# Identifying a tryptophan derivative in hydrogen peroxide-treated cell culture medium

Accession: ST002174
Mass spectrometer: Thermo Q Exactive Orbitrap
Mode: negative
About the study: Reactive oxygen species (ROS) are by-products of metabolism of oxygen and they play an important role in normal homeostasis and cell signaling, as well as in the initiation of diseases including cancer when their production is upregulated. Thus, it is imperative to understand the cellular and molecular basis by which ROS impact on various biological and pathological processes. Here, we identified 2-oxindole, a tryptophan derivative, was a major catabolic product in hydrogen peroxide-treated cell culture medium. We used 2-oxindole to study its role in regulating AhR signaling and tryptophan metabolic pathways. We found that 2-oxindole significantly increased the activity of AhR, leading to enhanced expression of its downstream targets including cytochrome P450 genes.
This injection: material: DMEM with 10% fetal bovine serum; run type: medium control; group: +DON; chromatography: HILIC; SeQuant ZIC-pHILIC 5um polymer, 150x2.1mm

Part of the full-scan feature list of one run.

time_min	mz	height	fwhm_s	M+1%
9.47	173.0462	3.6e4	12	-
9.47	98.0349	3.6e4	12	-
9.47	185.0827	2.9e4	8	-
9.47	255.0998	2.8e4	14	-
9.47	104.0243	2.7e4	12	-
9.47	211.0734	2.7e4	12	-
9.47	178.0614	2.7e4	9	-
9.47	164.0456	2.5e4	8	-
9.47	119.0352	2.2e4	12	-
9.47	318.0401	2.1e4	23	-
9.47	149.0822	2.0e4	13	-
9.47	205.0726	1.9e4	19	-
9.47	199.0618	1.7e4	18	-
9.49	120.0192	2.8e4	13	-
9.49	151.0617	2.7e4	13	-
9.54	162.9592	8.0e4	36	-
9.54	155.9460	4.5e4	114	-
9.56	131.0353	1.6e5	8	-
9.56	157.0512	8.9e4	8	-
9.56	308.9953	3.2e4	14	-
9.56	161.0462	2.4e4	7	-
9.56	187.0620	2.4e4	10	-
9.56	139.0139	1.9e4	23	-
9.59	156.9541	4.1e4	34	-
9.59	172.9156	3.2e4	26	-
9.59	106.0205	2.8e4	13	-
9.61	96.9837	5.0e4	230	-
9.61	172.9989	2.7e4	35	-
9.61	172.9693	1.9e4	115	-
9.63	188.9386	6.3e4	38	-
9.63	140.9646	5.5e4	38	-
9.63	180.9573	4.4e4	34	-
9.63	228.9315	4.4e4	35	-
9.63	222.9145	4.3e4	34	-
9.63	174.9613	4.1e4	112	-
9.66	74.9927	1.3e5	99	-
9.66	310.9022	1.1e5	40	-
9.66	156.9421	1.0e5	38	-
9.66	94.9960	8.0e4	6	-
9.66	234.9321	3.7e4	35	-
9.66	184.9672	3.7e4	35	-
9.66	204.9127	2.0e4	36	-
9.66	572.0818	1.8e4	13	-
9.68	174.9540	1.7e5	115	-
9.68	167.0202	1.6e5	13	-
9.68	326.0918	3.3e4	13	-
9.68	114.9367	2.8e4	139	-
9.68	152.9702	2.7e4	35	-
9.75	105.9349	1.4e5	87	-
9.75	107.9330	6.0e4	69	-
9.75	462.9446	2.4e4	14	-
9.75	203.8338	2.4e4	17	-
9.75	272.9758	1.9e4	17	-
9.75	339.0030	1.9e4	10	-
9.75	194.8679	1.7e4	14	-
9.78	384.9670	1.5e5	13	6
9.78	94.9964	8.0e4	23	-
9.78	232.9829	7.3e4	13	-
9.78	101.0233	6.1e4	26	-
9.78	186.0199	4.8e4	13	-
9.78	204.0306	4.2e4	13	-
9.78	248.0208	3.7e4	13	-
9.78	148.9902	2.3e4	18	-
9.78	191.0553	2.2e4	10	-
9.78	270.0031	2.2e4	13	-
9.78	340.0004	2.1e4	10	-
9.78	205.8321	2.0e4	14	-
9.80	344.1023	1.2e5	11	14
9.80	165.0185	1.0e5	114	10
9.80	170.0517	8.1e4	11	-
9.80	391.0653	8.0e4	11	-
9.80	85.0284	6.9e4	30	-
9.80	161.0446	6.2e4	18	-
9.80	361.0075	5.6e4	13	-
9.80	143.0340	5.0e4	18	-
9.80	415.9817	2.6e4	11	-
9.80	212.8342	2.5e4	24	-
9.80	214.8325	2.3e4	17	-
9.80	210.9446	2.0e4	13	-
9.80	351.0669	1.8e4	9	-
9.80	226.0128	1.8e4	14	-
9.83	74.9927	1.4e5	26	11
9.83	367.1057	2.9e4	11	-
9.83	239.0226	2.0e4	16	-
9.85	71.0127	1.6e5	17	-
9.85	113.0233	9.3e4	17	-
9.85	283.0299	5.2e4	16	-
9.85	93.0179	4.6e4	21	-
9.85	110.9747	1.9e4	14	-
9.87	153.0160	6.1e4	17	-
9.87	168.9479	2.2e4	39	-
9.89	94.9630	6.5e4	14	-
9.89	172.9165	2.8e4	11	-
9.89	262.9074	1.8e4	32	-
9.92	145.0510	1.6e5	10	6
9.92	131.0353	1.3e5	8	-
9.92	171.0670	5.2e4	10	-
9.92	91.0389	4.9e4	17	-
9.92	159.0669	4.6e4	10	-
9.92	175.0619	4.3e4	8	-
9.92	149.0460	4.1e4	8	-
9.92	202.0728	2.8e4	8	-
9.92	189.0776	2.8e4	10	-
9.92	90.0087	2.6e4	22	-
9.92	188.0572	2.3e4	9	-
9.92	187.0621	2.1e4	5	-
9.94	171.8319	6.9e4	13	-
9.94	197.8516	3.6e4	6	-
9.94	134.9596	3.1e4	43	-
9.94	195.8546	2.9e4	6	-
9.96	125.8992	1.3e5	28	-
9.96	125.8981	8.6e4	28	-
9.96	127.8963	4.6e4	28	-
9.96	302.0859	2.1e4	9	-
9.99	180.9255	3.5e4	7	-
9.99	172.8709	2.6e4	11	-
10.01	230.9162	3.5e4	7	-
10.01	250.0930	3.2e4	11	-
10.01	178.8223	2.9e4	10	-
10.01	172.7880	2.7e4	7	-
10.01	76.9902	1.9e4	61	-
10.04	167.8359	1.5e5	10	-
10.04	169.8329	1.2e5	10	-
10.04	118.9507	4.4e4	18	-
10.04	152.9383	3.9e4	9	-
10.04	338.0628	3.1e4	10	-
10.04	254.1002	3.0e4	13	-
10.04	171.8299	2.3e4	12	-
10.04	172.7895	2.2e4	9	-
10.04	198.8917	1.9e4	6	-
10.06	74.9608	1.3e5	18	-
10.06	285.1143	1.1e5	16	-
10.06	268.9014	9.7e4	11	-
10.06	195.8102	6.9e4	17	-
10.06	175.8275	6.2e4	11	-
10.06	94.9623	5.0e4	10	-
10.06	270.8984	4.4e4	10	-
10.06	208.8780	4.4e4	10	-
10.06	160.0605	4.3e4	17	-
10.06	76.9578	4.1e4	17	-
10.06	132.9195	2.1e4	10	-
10.06	210.8748	2.1e4	13	-
10.06	346.8789	2.0e4	18	-
10.08	96.9858	1.6e5	11	-
10.08	145.0510	8.4e4	10	-
10.08	182.9293	4.5e4	7	-
10.08	165.0396	4.5e4	16	-
10.08	189.0760	4.2e4	10	-
10.08	119.9459	3.7e4	14	-
10.08	187.0603	3.2e4	18	-
10.08	319.0064	2.2e4	8	-
10.08	252.8840	2.0e4	11	-
10.08	316.0804	2.0e4	14	-
10.08	304.0158	1.8e4	17	-
10.08	203.0919	1.8e4	8	-
10.08	215.0556	1.7e4	58	-
10.11	364.8894	1.5e5	14	17
10.11	212.9279	1.5e5	14	-
10.11	132.9532	1.3e5	15	-
10.11	152.8827	1.1e5	16	-
10.11	233.9239	7.2e4	23	-
10.11	290.9058	5.9e4	14	-
10.11	266.8039	4.8e4	13	-
10.11	159.9046	4.7e4	10	-
10.11	230.9037	4.6e4	8	-
10.11	96.9591	2.6e4	23	-
10.11	210.9865	2.5e4	11	-
10.11	212.8389	2.5e4	13	-
10.11	184.9266	2.2e4	10	-
10.11	290.0883	2.0e4	17	-
10.11	266.8806	2.0e4	7	-
10.11	254.8818	2.0e4	10	-
10.11	272.7951	2.0e4	14	-
10.11	210.8765	1.9e4	9	-
10.13	313.9084	1.8e5	21	-
10.13	363.0233	5.9e4	11	-
10.13	210.8418	5.7e4	13	-
10.13	270.7981	5.5e4	13	-
10.13	234.9212	4.5e4	20	-
10.13	396.8655	2.5e4	17	-
10.13	306.0129	1.8e4	13	-
10.15	150.8857	1.0e5	14	-
10.15	390.8862	7.7e4	17	38
10.15	268.8010	7.4e4	13	-
10.15	284.0491	7.0e4	10	-
10.15	259.9207	4.8e4	22	-
10.15	247.0402	4.3e4	20	-
10.15	154.8798	4.1e4	13	-
10.15	414.8761	3.5e4	14	36
10.15	206.8219	3.0e4	11	-
10.15	366.0575	2.0e4	11	-
10.15	320.0933	1.7e4	10	-
10.15	205.8863	1.7e4	11	-
10.18	344.0755	1.7e5	10	12
10.18	157.0358	1.6e5	11	-
10.18	245.0431	1.1e5	22	-
10.18	134.8825	7.8e4	11	-
10.18	406.9027	7.3e4	16	19
10.18	204.8249	5.8e4	13	-
10.18	335.9023	5.2e4	19	-
